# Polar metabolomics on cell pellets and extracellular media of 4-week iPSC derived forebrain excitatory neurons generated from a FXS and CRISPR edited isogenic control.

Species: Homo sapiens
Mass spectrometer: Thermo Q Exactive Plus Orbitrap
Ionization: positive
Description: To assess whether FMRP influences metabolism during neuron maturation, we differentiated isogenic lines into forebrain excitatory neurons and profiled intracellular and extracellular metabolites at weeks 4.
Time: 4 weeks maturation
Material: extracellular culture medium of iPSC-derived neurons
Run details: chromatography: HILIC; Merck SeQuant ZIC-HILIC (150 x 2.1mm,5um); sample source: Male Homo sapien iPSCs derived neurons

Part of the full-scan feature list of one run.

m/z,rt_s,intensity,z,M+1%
314.138,465,1.5e5,-,-
263.081,465,1.4e5,-,-
275.104,465,1.3e5,-,-
440.092,465,1.3e5,-,-
217.067,465,1.3e5,-,-
285.124,465,1.2e5,-,-
345.980,465,1.1e5,-,-
494.163,465,1.0e5,-,-
587.150,465,9.5e4,-,-
214.012,465,9.1e4,-,-
239.049,465,8.6e4,-,-
165.102,465,6.5e4,-,-
185.129,465,6.4e4,-,-
137.065,465,6.3e4,-,-
142.948,465,6.2e4,-,-
113.091,465,6.1e4,-,-
307.107,465,5.0e4,-,-
121.063,466,3.9e5,-,-
143.082,466,3.7e5,-,-
142.048,466,3.4e5,-,-
375.117,466,3.1e5,-,-
198.043,466,2.7e5,-,-
172.116,466,2.4e5,-,-
102.052,466,2.0e5,-,-
180.062,466,2.0e5,-,-
565.156,466,1.4e5,-,-
193.095,466,1.4e5,-,-
75.058,466,1.0e5,-,-
216.065,466,1.0e5,-,-
271.143,466,1.0e5,-,-
160.097,466,9.5e4,-,-
261.121,466,9.0e4,-,-
302.017,466,7.4e4,-,-
196.040,466,7.0e4,-,-
286.310,466,6.2e4,-,-
543.161,466,6.0e4,-,-
456.189,466,5.6e4,-,-
173.041,468,1.7e5,-,-
212.106,468,1.6e5,-,-
252.049,468,1.3e5,-,-
120.023,468,1.2e5,-,-
140.038,468,1.1e5,-,-
258.095,468,9.6e4,-,-
261.093,468,9.5e4,-,-
318.097,468,9.3e4,-,-
263.146,468,9.2e4,-,-
205.056,468,9.1e4,-,-
174.113,468,6.0e4,-,-
353.174,469,2.5e5,-,-
414.133,469,1.4e5,-,-
343.153,469,1.3e5,-,-
392.151,469,1.3e5,-,-
391.284,469,1.2e5,-,-
133.063,469,1.2e5,-,-
436.115,469,9.3e4,-,-
240.181,469,8.1e4,-,-
576.193,469,7.8e4,-,-
112.089,469,6.3e4,-,-
188.128,469,5.7e4,-,-
144.982,471,4.4e5,-,-
292.103,471,2.4e5,-,-
343.164,471,2.0e5,-,-
154.048,471,1.4e5,-,-
199.108,471,1.0e5,-,-
180.138,471,7.8e4,-,-
151.076,471,7.6e4,-,-
120.004,471,6.5e4,-,-
313.176,471,5.6e4,-,-
133.074,472,3.1e5,-,-
377.185,472,1.6e5,-,-
139.050,472,1.4e5,-,-
136.048,472,1.0e5,-,-
362.084,472,1.0e5,-,-
270.093,472,9.1e4,-,-
167.154,472,9.0e4,-,-
154.059,472,8.4e4,-,-
140.107,472,7.7e4,-,-
168.102,472,6.9e4,-,-
367.165,473,2.8e5,-,-
278.248,473,1.2e5,-,-
421.132,473,1.0e5,-,-
482.121,473,8.5e4,-,-
147.169,473,6.3e4,-,-
300.645,473,6.2e4,-,-
296.066,475,4.6e5,-,-
167.093,475,1.5e5,-,-
115.051,475,8.9e4,-,-
202.108,475,8.0e4,-,-
142.061,475,7.8e4,-,-
302.196,475,7.4e4,-,-
165.068,475,6.5e4,-,-
171.145,475,6.4e4,-,-
124.076,475,6.3e4,-,-
161.082,475,5.0e4,-,-
136.087,476,3.1e5,-,-
111.069,476,3.0e5,-,-
131.082,476,2.0e5,-,-
341.081,476,1.9e5,-,-
112.112,476,1.5e5,-,-
115.089,476,1.4e5,-,-
